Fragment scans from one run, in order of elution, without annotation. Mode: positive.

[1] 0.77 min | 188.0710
181.986, 19
181.936, 28
171.123, 23
170.072, 10
164.980, 10
147.078, 24
146.874, 4
146.063, 100
146.007, 17
145.080, 28
144.077, 44
143.123, 39
143.107, 12
143.084, 24
132.103, 24
118.966, 8
118.046, 13

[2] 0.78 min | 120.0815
120.083, 100
110.063, 4

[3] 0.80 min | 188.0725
181.952, 12
171.074, 12
170.073, 17
170.047, 16
170.027, 13
164.112, 13
158.062, 12
157.971, 9
153.062, 17
146.067, 100
144.098, 15
143.125, 40
141.104, 16
141.064, 14
141.056, 8
132.117, 17
119.084, 17
86.111, 16

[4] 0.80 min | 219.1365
219.136, 67
201.131, 20
191.005, 15
183.107, 15
176.992, 14
176.124, 100
175.091, 14
173.130, 40
132.104, 19
90.056, 23

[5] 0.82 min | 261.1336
261.134, 100
244.138, 49
244.105, 22
243.133, 80
243.091, 27
243.052, 27
242.006, 23
237.967, 31
225.182, 23
199.137, 29
198.119, 40
198.061, 23
197.136, 27
197.117, 23
163.094, 23
162.020, 27
132.098, 53
90.033, 21

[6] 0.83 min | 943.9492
780.948, 100
720.096, 40
630.050, 58
629.027, 61
622.905, 76
605.997, 68
547.052, 19
524.854, 34
402.107, 60
290.076, 81
261.133, 77

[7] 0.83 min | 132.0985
132.101, 100
113.966, 33
113.051, 41
103.037, 36
95.978, 37
86.101, 46

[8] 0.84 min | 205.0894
205.093, 26
189.074, 16
188.068, 100
170.055, 3
170.033, 3
160.083, 3
159.092, 4
159.074, 2
159.052, 3
146.060, 10
146.021, 7
144.080, 4
132.075, 2
118.040, 2

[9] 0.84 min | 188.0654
188.066, 100
186.091, 5
181.971, 4
171.078, 4
171.046, 2
170.054, 5
147.070, 5
147.034, 3
146.059, 16
144.075, 2
143.109, 7
143.061, 3
142.058, 3
132.106, 4
132.090, 4
115.052, 5
86.100, 4
86.074, 5

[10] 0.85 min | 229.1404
206.188, 20
204.977, 24
183.110, 52
181.926, 15
147.176, 7
142.944, 24
118.078, 40
117.072, 39
116.069, 100
115.976, 25

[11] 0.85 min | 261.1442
259.035, 18
244.102, 14
243.121, 100
243.092, 42
242.144, 26
225.105, 18
216.122, 19
205.091, 16
202.997, 15
198.095, 21
197.133, 23
188.067, 18
181.049, 14
144.997, 22
132.098, 38
120.069, 17
86.093, 25
84.043, 29

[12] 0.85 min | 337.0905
335.276, 48
335.184, 49
333.976, 18
321.169, 56
302.898, 53
302.191, 41
298.037, 18
291.025, 43
285.136, 51
283.138, 61
236.095, 51
218.024, 37
203.069, 57
168.084, 95
132.077, 69
97.069, 100

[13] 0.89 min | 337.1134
337.114, 100
335.218, 5
333.167, 4
319.126, 7
314.128, 5
311.159, 4
310.932, 7
296.157, 6
293.018, 2
279.199, 4
223.077, 7
214.973, 6
207.032, 7
205.077, 7
173.101, 4
172.050, 5
101.067, 4

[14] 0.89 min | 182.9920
177.975, 18
159.976, 100
159.955, 36
141.925, 14
141.093, 13
136.073, 13
131.974, 13
125.066, 17
116.072, 14
115.982, 12
113.957, 16
110.057, 17
99.935, 18
97.967, 24
96.056, 16
95.054, 14
89.999, 20
86.064, 11

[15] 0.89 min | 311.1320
309.240, 25
309.192, 39
309.169, 38
293.042, 30
292.230, 43
289.018, 44
273.067, 26
248.105, 36
247.050, 27
217.068, 20
210.020, 28
202.082, 27
182.086, 100
182.042, 27
181.165, 40
165.046, 41
147.046, 32
139.048, 22

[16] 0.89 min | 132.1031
132.102, 100
115.049, 26
113.966, 17
86.095, 40

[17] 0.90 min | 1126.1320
923.108, 2
923.031, 8
922.996, 6
922.004, 36
789.977, 4
677.973, 4
591.205, 2
586.925, 3
565.945, 3
453.963, 3
321.928, 3
206.105, 11
205.092, 100
205.048, 11
203.143, 6
189.066, 4
188.073, 58
170.061, 4

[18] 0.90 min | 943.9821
921.898, 42
910.725, 27
794.877, 43
740.099, 33
737.893, 30
725.998, 47
643.993, 51
641.043, 59
596.059, 30
538.027, 100
486.085, 21
470.931, 75
462.859, 46
391.107, 58
384.077, 68
240.096, 79

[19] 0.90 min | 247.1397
230.117, 44
230.098, 33
229.115, 78
228.915, 11
204.922, 62
201.116, 100
200.975, 37
200.067, 48
187.104, 42
169.045, 44
132.099, 75
102.054, 37

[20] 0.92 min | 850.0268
809.033, 16
808.981, 8
808.026, 100
807.842, 5
750.944, 5
676.002, 17
498.059, 5
469.113, 4
440.007, 7
416.914, 5
415.124, 6
407.948, 5
325.233, 5
320.922, 5
319.906, 4
293.141, 5
276.978, 5
227.941, 5

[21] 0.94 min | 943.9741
909.045, 77
766.113, 73
755.992, 69
703.220, 59
657.217, 77
625.952, 63
621.156, 51
616.895, 31
594.828, 35
588.969, 88
578.976, 65
431.929, 71
375.807, 73
355.990, 100
269.955, 90

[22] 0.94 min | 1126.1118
922.981, 3
921.969, 21
207.095, 3
206.090, 18
205.087, 100
203.124, 2
189.063, 3
188.062, 37

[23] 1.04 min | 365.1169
363.129, 49
363.073, 56
347.351, 69
342.106, 57
341.198, 52
319.143, 60
307.124, 100
283.123, 56
281.033, 97
269.072, 49
249.121, 40
233.091, 61
230.160, 94
219.005, 61
188.046, 84
185.030, 65
181.064, 50
166.101, 44

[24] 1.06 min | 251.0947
249.107, 73
209.017, 79
149.093, 73
143.089, 100
132.082, 20

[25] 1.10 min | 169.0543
133.014, 100
107.087, 84

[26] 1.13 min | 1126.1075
923.038, 5
922.023, 36
206.100, 16
205.098, 100
189.076, 8
188.071, 61
159.093, 2
146.061, 3
118.067, 3

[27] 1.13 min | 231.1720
231.173, 100
191.977, 14
191.023, 5
190.110, 16
165.962, 15
140.963, 12
139.114, 19
117.076, 19
95.087, 19
86.099, 35

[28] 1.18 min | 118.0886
118.090, 100
118.066, 20
117.074, 9
117.060, 10

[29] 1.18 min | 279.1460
263.235, 42
262.117, 30
252.854, 26
238.896, 46
233.135, 30
200.077, 41
181.123, 52
177.127, 40
175.144, 49
163.147, 42
136.079, 100
125.099, 55

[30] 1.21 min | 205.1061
189.074, 14
188.071, 100
170.061, 3
159.092, 4
146.061, 9
144.080, 4

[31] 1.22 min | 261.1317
261.129, 100
259.196, 7
244.109, 8
243.234, 6
234.026, 7
225.195, 5
203.013, 6
198.098, 6
197.116, 8
188.050, 8
188.012, 7
170.117, 6
162.904, 5
152.067, 12
148.051, 7
133.095, 8
132.094, 19
86.090, 14

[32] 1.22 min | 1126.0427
922.964, 8
921.971, 29
789.961, 2
677.948, 3
206.088, 12
205.086, 100
189.064, 7
188.060, 45
159.083, 3

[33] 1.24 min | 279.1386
277.221, 19
263.117, 22
259.093, 20
235.053, 16
234.093, 9
210.970, 26
201.164, 17
200.059, 20
137.135, 39
136.070, 68
136.054, 42
130.046, 24
116.066, 100
91.044, 27

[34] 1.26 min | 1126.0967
923.022, 4
922.008, 20
206.099, 12
205.097, 100
189.075, 5
188.070, 32

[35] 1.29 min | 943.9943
922.004, 37
835.148, 45
765.405, 41
716.092, 31
612.523, 87
595.342, 53
586.862, 71
575.097, 64
572.953, 22
494.798, 55
473.043, 60
453.927, 87
421.151, 64
373.090, 40
334.837, 100
280.990, 68
274.979, 89

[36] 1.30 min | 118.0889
99.085, 100

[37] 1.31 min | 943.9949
810.170, 41
765.941, 52
758.105, 72
622.059, 64
609.933, 59
297.003, 66
287.113, 67
279.184, 72
249.066, 89
223.099, 100

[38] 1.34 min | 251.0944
169.119, 65
163.111, 100
151.113, 69
87.093, 77
83.079, 88

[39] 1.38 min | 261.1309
254.911, 35
245.077, 18
244.134, 22
244.102, 33
243.213, 19
243.101, 43
243.008, 15
215.110, 15
203.041, 18
199.132, 25
198.069, 24
159.110, 25
132.096, 100
132.069, 35
131.069, 28
130.049, 41
129.110, 21
114.033, 19

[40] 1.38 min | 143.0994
131.970, 46
125.089, 100
124.993, 44
84.953, 49
84.039, 63

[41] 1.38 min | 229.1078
229.106, 100
204.956, 12
202.966, 7
184.103, 16
183.102, 94
182.975, 8
169.079, 6
169.054, 6
155.055, 7
149.047, 11
147.072, 6
119.076, 7
118.078, 9
116.065, 76
115.053, 10
97.095, 7

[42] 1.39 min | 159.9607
143.953, 91
117.932, 57
97.963, 46
96.963, 100

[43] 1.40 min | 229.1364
213.082, 17
211.098, 25
204.960, 10
186.975, 10
184.102, 8
183.104, 81
154.122, 13
118.078, 11
117.074, 5
116.064, 100
115.079, 10
86.094, 12
84.043, 21

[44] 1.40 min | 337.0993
331.231, 51
313.178, 61
313.085, 31
311.159, 68
285.111, 40
247.119, 94
227.104, 59
210.021, 85
205.103, 75
205.084, 100
205.044, 88
188.077, 61
173.080, 94

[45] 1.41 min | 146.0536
124.964, 56
118.055, 100

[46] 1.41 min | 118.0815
118.113, 11
118.077, 56
118.058, 100
118.023, 8
117.977, 8
117.043, 14

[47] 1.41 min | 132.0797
98.954, 77
87.096, 83
86.090, 100

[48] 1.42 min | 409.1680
407.201, 5
392.167, 7
388.178, 7
323.192, 8
304.098, 10
299.172, 7
280.097, 7
249.094, 6
229.088, 9
206.090, 14
205.122, 8
205.087, 100
188.060, 52
118.063, 9
81.024, 2

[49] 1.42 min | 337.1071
335.217, 63
327.215, 46
296.992, 61
293.168, 48
229.225, 20
219.074, 55
191.098, 68
118.077, 100
115.084, 82

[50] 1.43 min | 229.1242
211.138, 10
211.104, 10
186.967, 8
184.117, 21
183.113, 100
174.995, 8
149.073, 8
138.085, 14
132.102, 7
118.091, 14
116.072, 57
91.959, 9
86.100, 42

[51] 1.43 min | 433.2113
431.270, 5
370.208, 10
351.185, 4
350.188, 5
302.123, 2
277.183, 4
251.098, 5
233.077, 2
229.006, 6
227.079, 7
206.109, 11
205.101, 100
189.078, 14
188.073, 35

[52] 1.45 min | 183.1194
177.982, 36
165.052, 27
165.016, 11
160.971, 15
159.969, 100
158.974, 14
155.065, 16
141.957, 62
113.967, 27
97.967, 16

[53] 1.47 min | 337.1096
335.216, 40
335.167, 31
333.161, 50
322.272, 57
314.887, 62
313.176, 82
312.142, 68
311.242, 67
301.181, 46
295.161, 59
295.055, 100
292.972, 42
276.144, 39
224.093, 63
212.765, 26
180.169, 71

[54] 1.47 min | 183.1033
177.987, 41
159.979, 53
159.950, 100
149.051, 31
141.977, 12
141.951, 24
131.989, 32
113.968, 57
113.949, 12
97.945, 23
93.061, 17

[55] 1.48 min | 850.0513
809.018, 22
808.945, 10
807.973, 100
807.912, 63
807.851, 10
675.936, 15
655.941, 9
631.266, 9
359.902, 8
329.966, 10
319.840, 8
289.975, 10
243.082, 9
234.945, 10
231.942, 9
230.168, 11
227.915, 12
154.991, 9

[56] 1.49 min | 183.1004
177.976, 16
165.084, 13
159.956, 100
149.005, 14
141.971, 14
131.962, 19
113.976, 11
108.942, 12
97.968, 16
97.056, 14
96.085, 8

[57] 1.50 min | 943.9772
943.983, 100
917.997, 3
813.077, 5
740.163, 9
676.050, 3
675.990, 3
675.387, 6
622.138, 4
546.228, 4
533.207, 6
525.769, 5
520.071, 6
484.914, 3
366.128, 5
259.077, 8
248.839, 2
227.077, 4
207.081, 5

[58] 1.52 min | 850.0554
850.048, 44
808.998, 7
807.999, 100
695.986, 10
675.976, 11
635.968, 6
563.961, 6
503.940, 5
412.917, 6
411.932, 8
320.914, 5
319.947, 7
319.927, 8
249.904, 6
248.920, 8
238.953, 6
227.922, 8
221.945, 6

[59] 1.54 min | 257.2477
239.231, 61
239.151, 30
238.222, 36
237.226, 20
201.178, 46
192.163, 54
189.078, 34
155.173, 45
125.096, 29
125.062, 62
103.083, 100
95.069, 13
85.093, 38

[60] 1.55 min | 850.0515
850.039, 33
809.989, 6
808.987, 19
807.985, 100
696.013, 6
675.971, 16
656.968, 9
655.949, 6
585.138, 5
523.904, 6
459.996, 6
451.957, 9
450.935, 7
411.937, 10
297.925, 10
270.896, 6
248.929, 7
234.963, 7

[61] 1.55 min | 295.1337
293.214, 62
277.950, 17
277.798, 20
277.226, 63
277.112, 100
265.172, 49
260.950, 31
255.222, 40
251.212, 34
248.961, 23
237.071, 43
232.086, 44
219.183, 43
182.080, 62
166.080, 48
120.078, 70
98.100, 16

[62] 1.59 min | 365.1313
363.250, 55
363.205, 66
341.170, 100
323.140, 44
323.057, 60
319.134, 56
308.849, 75
301.128, 42
301.096, 64
283.057, 39
281.039, 40
250.983, 42
247.001, 50
222.065, 61
214.111, 41
183.099, 88
156.076, 59
130.054, 61

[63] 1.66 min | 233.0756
233.076, 100
231.118, 10
113.960, 11
95.066, 8

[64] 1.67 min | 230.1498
230.151, 17
217.145, 11
212.072, 7
201.153, 11
192.033, 3
125.092, 5
119.090, 12
117.089, 12
117.068, 20
116.134, 3
116.070, 100
103.079, 16
86.105, 6

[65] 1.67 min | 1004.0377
945.800, 11
944.989, 44
944.903, 21
943.981, 100
943.936, 33
943.797, 12
943.614, 12
923.960, 11
921.879, 17
729.195, 17
711.931, 14
645.964, 14
597.002, 11
418.965, 15
377.840, 15
348.951, 17
302.005, 13
223.091, 15

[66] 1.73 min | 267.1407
230.153, 45
228.232, 78
209.029, 61
207.072, 33
191.104, 80
191.063, 75
185.050, 55
177.098, 66
169.079, 80
167.139, 83
149.118, 47
145.082, 71
134.894, 54
121.073, 62
120.073, 38
114.082, 91
113.127, 100
95.088, 72

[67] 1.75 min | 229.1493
217.066, 12
213.122, 23
199.059, 16
194.983, 19
193.109, 22
193.039, 17
186.950, 25
167.052, 59
149.071, 20
141.949, 31
140.122, 42
135.089, 34
116.071, 100
109.098, 22
97.097, 22
86.094, 79
86.068, 29
82.072, 26

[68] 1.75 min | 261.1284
259.106, 67
237.003, 37
236.943, 20
227.167, 49
226.105, 100
207.217, 40
104.038, 55
86.096, 40

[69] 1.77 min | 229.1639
219.059, 9
211.080, 11
210.160, 12
185.162, 10
171.126, 9
148.990, 13
116.066, 100
111.092, 9
99.980, 10
86.087, 10

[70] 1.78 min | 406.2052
378.124, 13
376.174, 15
342.164, 14
329.026, 12
308.117, 11
298.136, 11
282.102, 21
270.130, 12
267.099, 15
247.109, 12
241.004, 13
239.099, 12
211.097, 37
189.081, 15
184.106, 21
183.104, 100
130.049, 19
102.056, 10

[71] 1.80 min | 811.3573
811.367, 100
673.019, 16
637.305, 15
580.267, 14
572.992, 13
518.247, 14
508.241, 38
502.227, 14
465.080, 13
291.111, 18
280.147, 14
274.928, 18
258.100, 13
239.098, 14
196.085, 13
195.089, 14
183.111, 17
110.067, 18

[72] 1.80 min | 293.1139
291.183, 17
291.123, 34
291.095, 34
284.117, 19
247.170, 22
247.097, 26
234.073, 25
233.113, 23
211.090, 35
197.078, 42
186.089, 29
182.079, 100
181.070, 22
166.087, 91
161.061, 23
147.045, 28
136.079, 74
123.039, 18

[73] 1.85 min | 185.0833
178.983, 26
167.146, 21
163.121, 27
161.966, 100
154.064, 50
143.962, 31
141.961, 40
139.967, 56
137.961, 37
125.056, 53

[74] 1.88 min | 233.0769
233.081, 100
215.093, 3
195.104, 16
186.095, 22
171.093, 11

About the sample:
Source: Homo sapiens
Instrument: maXis
Preparation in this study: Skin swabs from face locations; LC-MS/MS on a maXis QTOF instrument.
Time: end of washout, week 4
Treatment: no cleanser (washout, water only)
Material: facial skin swab
Project: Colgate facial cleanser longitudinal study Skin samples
